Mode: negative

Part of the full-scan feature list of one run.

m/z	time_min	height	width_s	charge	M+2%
146.899	0.15	2.5e1	41	-	-
306.788	0.17	1.9e1	8	-	-
248.941	0.24	4.2e1	31	-	-
305.791	0.26	2.4e1	10	-	-
160.893	0.29	5.6e1	34	-	-
164.896	0.31	4.7e1	32	-	-
303.798	0.34	2.0e1	8	-	-
302.789	0.46	2.6e1	11	-	-
300.791	0.49	1.9e1	18	-	-
246.938	0.56	3.0e1	14	-	-
308.787	0.58	2.1e1	8	-	-
156.894	0.61	4.9e1	10	-	-
161.897	0.63	3.1e1	7	-	-
288.937	0.71	7.3e2	4	-	-
418.897	0.71	5.4e2	4	-	-
272.961	0.71	4.9e2	4	-	-
402.918	0.71	3.9e2	4	-	-
174.956	0.71	3.3e2	5	-	-
274.959	0.71	2.0e2	4	-	-
146.961	0.71	1.4e2	4	-	-
308.910	0.71	4.4e1	4	-	-
114.989	0.71	3.6e1	4	-	-
158.979	0.73	1.7e2	5	-	-
700.721	0.78	4.2e2	5	-	-
466.807	0.78	1.7e2	6	-	-
259.023	0.83	3.0e2	4	-	-
232.895	0.83	2.4e2	4	-	-
330.878	0.83	1.9e2	5	-	-
394.955	0.83	1.1e2	4	-	-
317.057	0.85	3.3e2	3	-	-
195.053	0.85	2.8e2	4	-	-
300.051	0.85	1.7e2	4	-	-
325.083	0.85	8.5e1	4	-	-
615.115	0.85	7.5e1	4	-	-
165.040	0.87	1.8e2	4	-	-
129.020	0.87	2.8e1	6	-	-
565.055	0.90	4.7e2	5	-	-
535.041	0.90	7.9e1	7	-	-
606.080	0.92	4.7e2	3	-	-
566.964	0.92	7.5e1	6	-	-
439.085	0.94	1.3e3	6	-	-
404.109	0.94	5.0e2	3	-	-
342.116	0.94	4.7e2	3	-	-
179.055	0.94	4.0e2	3	-	-
423.034	0.94	3.7e2	4	-	-
985.302	0.94	3.2e2	3	-	-
175.026	0.94	1.0e2	4	-	-
341.110	0.95	9.3e2	7	-	-
631.177	0.95	3.1e2	5	1	-
528.048	0.95	1.1e2	6	-	-
600.016	0.95	8.8e1	5	-	-
115.004	0.97	2.7e2	13	-	-
627.986	0.97	7.2e1	6	-	-
626.998	0.97	3.8e1	5	-	-
763.222	0.99	2.1e2	6	-	-
322.959	0.99	1.0e2	12	-	-
396.927	0.99	1.8e1	11	-	-
360.912	1.00	3.6e1	11	-	-
324.953	1.02	4.9e1	13	-	-
215.906	1.02	4.4e1	8	-	-
346.942	1.02	3.8e1	7	-	-
394.918	1.04	3.4e1	13	-	-
348.945	1.04	2.2e1	8	-	-
302.947	1.05	3.4e1	11	-	-
260.895	1.05	3.2e1	8	-	-
490.836	1.05	2.6e1	10	-	-
256.899	1.05	1.9e1	6	-	-
218.911	1.07	4.3e1	12	-	-
258.897	1.07	2.5e1	8	-	-
214.907	1.09	6.4e1	14	-	-
210.908	1.09	6.1e1	13	-	-
213.906	1.09	6.1e1	13	-	-
402.787	1.09	4.0e1	14	-	-
404.790	1.09	3.4e1	10	-	-
262.931	1.11	6.7e1	10	-	-
406.788	1.11	3.8e1	6	-	-
212.907	1.11	3.6e1	13	-	-
216.905	1.12	1.1e2	13	-	-
400.787	1.12	4.6e1	9	-	-
215.909	1.12	4.5e1	6	-	-
218.907	1.12	4.4e1	7	-	-
403.792	1.12	3.3e1	12	-	-
449.843	1.12	3.0e1	5	-	-
388.917	1.12	2.3e1	12	-	-
452.840	1.14	2.3e1	7	-	-
644.182	1.21	6.8e1	9	-	-
246.940	1.22	2.7e1	12	-	-
422.026	1.29	1.2e3	3	1	21
643.178	1.29	3.6e2	8	-	-
247.942	1.38	2.1e1	18	-	-
304.791	1.39	2.0e1	12	-	-
603.184	1.41	2.9e1	5	-	-
499.134	1.43	2.0e2	7	-	-
500.144	1.45	3.4e1	5	-	-
763.221	1.46	4.1e2	7	1	18
1200.286	1.46	2.1e2	7	-	-
561.925	1.46	1.4e2	6	-	-
799.060	1.46	2.3e1	6	-	-
438.046	1.48	1.8e3	4	-	-
437.055	1.48	1.8e3	4	-	-
436.555	1.48	1.2e3	5	-	-
929.019	1.48	3.3e2	4	-	-
372.047	1.48	2.0e2	3	-	-
563.927	1.48	1.9e2	4	-	-
491.971	1.48	1.6e2	7	-	-
560.929	1.48	1.2e2	5	-	-
493.959	1.48	9.6e1	7	-	-
1202.288	1.48	9.5e1	4	1	-
559.931	1.48	8.8e1	3	-	-
641.885	1.48	5.0e1	8	-	-
491.964	1.50	1.3e2	8	-	-
440.040	1.50	1.2e2	5	-	-
501.152	1.53	6.1e1	4	-	-
631.177	1.55	4.7e2	7	1	-
759.049	1.55	3.6e1	5	-	-
128.037	1.56	2.4e1	5	-	-
400.949	1.60	6.4e1	5	-	-
395.947	1.60	3.7e1	5	-	-
256.895	1.60	2.9e1	6	-	-
172.918	1.60	2.4e1	5	-	-
803.124	1.60	1.9e1	6	-	-
402.947	1.62	3.6e2	7	1	-
515.951	1.62	2.3e2	4	-	-
115.004	1.62	1.9e2	7	-	-
286.937	1.62	1.3e2	6	-	-
692.888	1.62	8.3e1	4	-	-
260.897	1.62	7.6e1	8	-	-
254.898	1.62	5.0e1	9	-	-
164.896	1.62	4.6e1	92	-	-
284.939	1.62	4.6e1	7	-	-
406.942	1.62	4.1e1	4	-	-
257.899	1.62	3.8e1	6	-	-
154.966	1.62	2.5e1	6	-	-
262.900	1.62	2.5e1	10	-	-
170.920	1.62	2.2e1	5	-	-
302.787	1.62	2.1e1	12	-	-
690.888	1.63	9.8e1	6	-	-
162.894	1.63	9.7e1	482	-	-
242.948	1.63	6.1e1	5	-	-
258.896	1.63	4.2e1	6	-	-
248.940	1.63	3.4e1	27	-	-
600.046	1.63	2.9e1	5	-	-
576.879	1.63	2.6e1	6	-	-
325.943	1.63	2.4e1	5	-	-
160.893	1.65	6.9e1	58	-	-
161.895	1.65	4.1e1	62	-	-
432.824	1.65	3.2e1	9	-	-
246.941	1.67	4.2e1	17	-	-
306.782	1.67	1.8e1	10	-	-
304.792	1.72	2.7e1	7	-	-
302.794	1.72	1.8e1	11	-	-
436.044	1.80	8.7e1	6	-	-
330.118	1.80	3.6e1	3	-	-
250.946	1.80	2.3e1	8	-	-
763.223	1.84	4.5e3	4	1	20
937.169	1.84	1.4e2	4	1	-
816.139	1.84	7.7e1	7	-	-
909.109	1.84	7.5e1	5	-	-
908.123	1.84	4.3e1	3	-	-
820.154	1.84	2.7e1	7	-	-
631.177	1.85	1.0e3	4	1	-
117.018	1.85	7.6e1	5	-	-
1277.385	1.85	4.1e1	7	-	-
598.106	1.85	2.5e1	10	-	-
513.149	1.87	9.7e2	5	1	-
638.034	1.87	5.3e1	7	-	-
887.103	1.89	3.1e1	7	-	-
897.281	1.92	3.0e1	6	-	-
645.192	1.94	2.6e3	5	1	-
515.164	1.94	6.5e2	5	-	-
1409.421	1.94	1.9e2	3	-	-
891.111	1.94	1.6e2	5	1	40
888.105	1.94	1.2e2	4	1	61
767.076	1.94	1.1e2	6	1	-
819.146	1.94	1.0e2	6	-	-
816.130	1.94	1.0e2	7	1	-
771.075	1.94	9.7e1	4	-	-
885.107	1.94	6.8e1	11	-	-
1411.445	1.94	6.5e1	5	-	-
699.118	1.94	4.6e1	6	-	-
779.247	1.96	9.2e1	9	-	-
450.058	1.97	1.5e3	5	1	19
647.207	1.97	1.4e3	4	1	9
703.129	1.97	1.3e2	4	-	-
700.122	1.97	6.5e1	5	-	-
863.140	1.97	1.9e1	7	-	-
1008.281	1.99	3.2e1	9	-	-
742.131	1.99	2.4e1	6	-	-
130.087	2.01	8.6e1	5	-	-
741.106	2.01	3.6e1	8	-	-
685.189	2.02	5.8e2	4	1	-
813.067	2.02	2.4e1	6	-	-
645.193	2.06	2.5e3	4	1	10
771.080	2.06	1.3e2	5	-	-
698.104	2.06	9.0e1	6	-	-
747.117	2.06	4.8e1	4	-	-
250.943	2.09	3.0e1	12	-	-
306.785	2.09	2.2e1	14	-	-
777.239	2.13	2.7e2	4	1	-
246.938	2.16	2.8e1	13	-	-
